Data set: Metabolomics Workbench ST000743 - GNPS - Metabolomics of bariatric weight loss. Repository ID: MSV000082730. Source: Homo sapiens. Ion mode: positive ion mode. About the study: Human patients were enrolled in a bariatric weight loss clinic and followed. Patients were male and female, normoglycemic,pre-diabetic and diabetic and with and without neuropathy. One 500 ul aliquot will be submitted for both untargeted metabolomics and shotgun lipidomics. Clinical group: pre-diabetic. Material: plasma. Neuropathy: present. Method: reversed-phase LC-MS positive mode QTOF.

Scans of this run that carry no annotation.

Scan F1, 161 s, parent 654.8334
637.3050 999
581.2432 465
638.3100 417
525.1794 139
582.2468 115
337.0235 42
393.0846 41
469.1180 26
526.1835 21
654.8342 17

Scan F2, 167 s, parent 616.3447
557.1653 999
581.5033 619
282.2495 611
599.5133 551
318.2724 512
616.3388 498
281.2464 439
319.2737 395
283.2541 362
317.2687 301

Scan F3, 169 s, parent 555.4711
555.4725 999
59.0627 116
538.4374 23
493.3177 19
421.2094 16
520.4431 14
327.2028 13
497.2724 11
435.2910 10
537.3032 9

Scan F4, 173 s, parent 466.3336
466.3277 999
294.3174 193
448.3181 121
312.3278 111
431.3531 103
403.3519 53
449.3771 46
392.2948 38
413.3353 25
413.3601 19

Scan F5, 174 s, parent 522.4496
505.4246 999
469.4056 523
487.4182 468
184.0715 118
504.3351 98
263.2020 88
240.2336 76
393.2970 75
451.3816 69
357.2916 51

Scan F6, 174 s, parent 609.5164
609.5101 999
59.0633 215
71.0639 181
592.4762 162
549.3475 156
574.4756 128
489.3244 118
331.2830 97
574.5043 96
546.4452 93

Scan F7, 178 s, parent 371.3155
371.3175 999
59.0620 733
129.0514 429
355.0705 404
353.3020 387
88.1108 300
268.2556 152
267.0048 152
73.0505 139
354.2582 131

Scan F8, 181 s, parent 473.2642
473.2642 999
59.0623 160
88.1126 82
420.3878 79
424.3380 24
438.3656 18
219.1681 17
310.8711 10
220.1806 8

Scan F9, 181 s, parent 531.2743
531.2735 999
119.0856 395
397.2010 102
133.0644 77
263.1270 77
411.1785 68
307.1176 42
235.1478 26
243.1023 15
279.1233 12

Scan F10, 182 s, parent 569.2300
569.2269 999
534.4600 116
552.4662 76
516.4449 55
509.2288 15
509.3005 13
498.4589 11
279.2296 10
280.2362 8
59.0640 8

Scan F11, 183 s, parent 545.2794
435.1710 999
545.2827 659
229.0020 293
183.0421 139
379.1060 80
321.2406 49
527.4061 46
165.0322 32
273.1815 30
295.2287 26

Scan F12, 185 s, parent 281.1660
151.0278 999
150.0258 819
149.0238 587
281.1672 233
207.0928 191
206.0872 91
123.0335 56
263.2389 53
122.0341 41
205.0848 26

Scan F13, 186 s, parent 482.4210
447.3858 999
429.3705 791
465.3850 415
419.3783 364
441.3068 312
447.3458 130
465.4020 126
283.1796 98
59.0644 96
465.3525 94

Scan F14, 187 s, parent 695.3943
351.3073 999
580.5377 289
635.4568 254
59.0639 40
355.2181 27
635.3793 26
350.3025 13

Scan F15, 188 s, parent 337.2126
59.0627 999
337.2140 718
279.0959 89
305.2478 27
319.1931 14
319.2738 14

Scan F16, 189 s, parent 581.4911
581.4930 999
302.1453 117
563.5107 105
545.4846 96
303.1443 86
59.0621 74
546.5036 62
546.4854 60
528.4649 55
301.1357 54

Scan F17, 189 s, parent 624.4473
431.3881 999
624.4486 689
165.0898 343
607.4160 187
141.0166 13

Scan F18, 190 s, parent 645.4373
301.1404 999
367.2808 155
585.4055 69
301.0768 42
460.2783 30
613.4637 26
339.2636 23
529.3251 16
337.2259 16
337.2423 16

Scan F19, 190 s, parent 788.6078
444.2696 999
443.2658 837
728.5541 454
668.5198 325
309.2081 317
728.5304 275
401.2452 121
383.2558 118
654.5076 114
184.0717 113

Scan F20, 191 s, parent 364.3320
329.2946 999
323.2249 802
347.3093 564
364.3316 196
255.2555 125
253.2484 67
254.2577 66
327.2865 39
327.3034 39
273.2708 37

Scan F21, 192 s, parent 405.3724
323.2249 999
405.3712 616
364.2527 89
341.2411 54
345.2164 39
387.3974 23
335.2931 18
95.0865 17
345.3060 14
123.1131 13

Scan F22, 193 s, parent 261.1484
98.9762 999
201.0654 934
215.1772 368
158.9977 316
99.9762 215
226.1819 189
159.0320 158
139.9989 148
99.9859 94
160.0366 79

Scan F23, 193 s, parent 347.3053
347.3078 999
329.2928 543
255.2606 125
327.2857 113
98.9865 109
330.0017 85
59.0600 60
133.0735 54
285.0240 53
328.2503 28

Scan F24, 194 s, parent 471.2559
471.2573 999
413.2611 130
436.3823 60
436.4091 33
454.3462 32
329.2362 31
418.3793 29
454.3904 25
411.2929 14
408.3849 14

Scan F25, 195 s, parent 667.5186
667.5187 999
607.4966 238
309.2099 161
323.2279 146
383.2445 36
607.4117 26
341.2380 15
301.1414 13
649.4991 10
632.4635 10

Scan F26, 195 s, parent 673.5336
673.5294 999
329.2423 911
613.4995 200
367.2805 122
613.3950 40
631.5143 39
638.4515 23
615.4226 23
599.4687 20
389.2682 18

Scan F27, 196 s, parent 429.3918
429.3925 999
394.3682 958
165.0950 864
299.2636 802
412.3535 763
281.2451 755
207.0913 721
309.2414 489
376.3714 486
394.3900 479

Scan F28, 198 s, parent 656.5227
639.3335 999
639.4999 158
583.2889 85
59.0634 44
574.3706 22
355.1880 21
526.1851 20
596.4151 20
177.1120 18
133.0863 16

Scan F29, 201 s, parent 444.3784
444.3781 999
381.3697 248
427.3714 184
409.3629 142
59.0617 142
409.3788 115
363.3551 54
324.2394 51
395.3141 42
324.2196 38

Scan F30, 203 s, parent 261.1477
98.9787 999
99.9807 802
141.0062 542
140.0024 540
159.0336 403
160.0363 347
158.9913 345
159.1185 345
105.0674 94
